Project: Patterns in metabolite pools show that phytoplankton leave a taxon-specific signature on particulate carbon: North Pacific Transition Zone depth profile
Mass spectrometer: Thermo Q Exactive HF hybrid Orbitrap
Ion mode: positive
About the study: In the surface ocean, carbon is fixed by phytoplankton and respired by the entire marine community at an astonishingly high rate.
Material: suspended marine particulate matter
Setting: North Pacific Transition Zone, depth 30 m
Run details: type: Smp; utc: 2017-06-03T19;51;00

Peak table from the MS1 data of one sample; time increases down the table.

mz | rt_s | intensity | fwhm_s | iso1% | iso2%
192.888 | 562 | 6.0e4 | 13 | - | -
88.051 | 562 | 4.6e4 | 22 | - | -
260.113 | 563 | 1.0e5 | 11 | - | -
200.103 | 563 | 5.6e4 | 48 | - | -
354.051 | 563 | 5.5e4 | 22 | - | -
190.050 | 563 | 5.0e4 | 22 | - | -
414.989 | 563 | 4.5e4 | 8 | - | -
167.007 | 563 | 4.3e4 | 8 | - | -
121.065 | 564 | 3.0e5 | 17 | - | -
165.008 | 564 | 8.5e4 | 13 | - | -
230.150 | 564 | 4.8e4 | 27 | - | -
63.058 | 564 | 4.6e4 | 29 | - | -
313.143 | 564 | 4.4e4 | 4 | - | -
138.091 | 565 | 1.3e5 | 15 | - | -
444.270 | 565 | 1.3e5 | 23 | - | -
97.992 | 565 | 1.1e5 | 33 | - | -
190.127 | 565 | 7.2e4 | 8 | - | -
312.910 | 565 | 4.8e4 | 10 | - | -
196.108 | 565 | 4.8e4 | 10 | - | -
129.102 | 566 | 4.1e5 | 72 | - | -
139.018 | 566 | 4.1e5 | 29 | - | -
187.108 | 566 | 3.1e5 | 28 | - | -
315.158 | 566 | 1.8e5 | 19 | - | -
220.118 | 566 | 1.1e5 | 12 | - | -
409.179 | 566 | 8.2e4 | 15 | - | -
201.087 | 566 | 7.4e4 | 11 | - | -
211.300 | 566 | 6.8e4 | 14 | - | -
300.192 | 566 | 6.4e4 | 16 | - | -
217.118 | 566 | 6.2e4 | 22 | - | -
170.093 | 567 | 4.3e5 | 15 | - | -
547.073 | 567 | 1.1e5 | 23 | - | -
337.983 | 567 | 8.3e4 | 26 | - | -
447.161 | 567 | 7.0e4 | 19 | - | -
186.076 | 567 | 6.4e4 | 12 | - | -
242.223 | 567 | 5.1e4 | 8 | - | -
192.138 | 567 | 4.8e4 | 20 | - | -
361.244 | 567 | 4.4e4 | 5 | - | -
182.094 | 568 | 2.6e5 | 12 | - | -
128.071 | 568 | 8.6e4 | 37 | - | -
315.301 | 568 | 6.5e4 | 24 | - | -
276.066 | 568 | 5.8e4 | 15 | - | -
106.065 | 568 | 5.3e4 | 12 | - | -
236.073 | 569 | 1.0e5 | 25 | - | -
549.071 | 569 | 9.8e4 | 22 | - | -
91.030 | 569 | 6.2e4 | 57 | - | -
503.124 | 569 | 5.7e4 | 9 | - | -
213.207 | 569 | 4.6e4 | 14 | - | -
259.129 | 569 | 2.4e5 | 20 | - | -
339.621 | 569 | 1.5e5 | 16 | - | -
393.169 | 569 | 1.2e5 | 18 | - | -
373.094 | 569 | 9.4e4 | 31 | - | -
237.090 | 569 | 8.4e4 | 16 | - | -
80.948 | 569 | 5.9e4 | 12 | - | -
114.067 | 569 | 5.6e4 | 27 | - | -
345.166 | 569 | 5.2e4 | 9 | - | -
176.092 | 570 | 2.7e5 | 19 | - | -
481.115 | 570 | 2.1e5 | 6 | - | -
427.104 | 570 | 2.0e5 | 7 | - | -
121.102 | 570 | 1.9e5 | 8 | - | -
250.051 | 570 | 1.8e5 | 23 | - | -
77.110 | 570 | 1.7e5 | 8 | - | -
656.253 | 570 | 1.6e5 | 16 | - | -
99.045 | 570 | 1.6e5 | 16 | - | -
107.073 | 570 | 1.5e5 | 18 | - | -
177.058 | 570 | 1.3e5 | 15 | - | -
223.977 | 570 | 1.2e5 | 28 | - | -
172.133 | 570 | 1.1e5 | 24 | - | -
550.709 | 570 | 6.1e4 | 9 | - | -
271.129 | 570 | 6.1e4 | 11 | - | -
93.045 | 570 | 5.2e4 | 18 | - | -
402.191 | 570 | 5.1e4 | 7 | - | -
86.072 | 570 | 4.9e4 | 16 | - | -
498.281 | 570 | 4.8e4 | 4 | - | -
88.076 | 571 | 4.4e5 | 37 | - | -
117.068 | 571 | 2.3e5 | 4 | - | -
191.103 | 571 | 2.3e5 | 22 | - | -
227.114 | 571 | 2.0e5 | 13 | - | -
224.128 | 571 | 1.9e5 | 58 | - | -
245.186 | 571 | 1.7e5 | 15 | - | -
323.175 | 571 | 8.5e4 | 11 | - | -
121.040 | 571 | 6.9e4 | 12 | - | -
336.181 | 571 | 6.7e4 | 19 | - | -
391.574 | 571 | 5.6e4 | 9 | - | -
60.056 | 571 | 5.5e4 | 6 | - | -
166.058 | 571 | 5.3e4 | 11 | - | -
496.119 | 571 | 4.5e4 | 13 | - | -
334.202 | 572 | 1.8e5 | 8 | - | -
235.081 | 572 | 1.6e5 | 27 | - | -
142.098 | 572 | 1.0e5 | 16 | - | -
113.035 | 572 | 8.2e4 | 16 | - | -
340.123 | 572 | 5.8e4 | 11 | - | -
260.197 | 573 | 2.1e5 | 25 | - | -
180.044 | 573 | 1.3e5 | 35 | - | -
97.040 | 573 | 1.0e5 | 128 | - | -
425.178 | 573 | 9.8e4 | 20 | - | -
167.154 | 573 | 7.1e4 | 8 | - | -
345.225 | 573 | 6.7e4 | 16 | - | -
120.081 | 573 | 6.6e4 | 7 | - | -
181.109 | 573 | 6.2e4 | 30 | - | -
356.280 | 573 | 6.1e4 | 8 | - | -
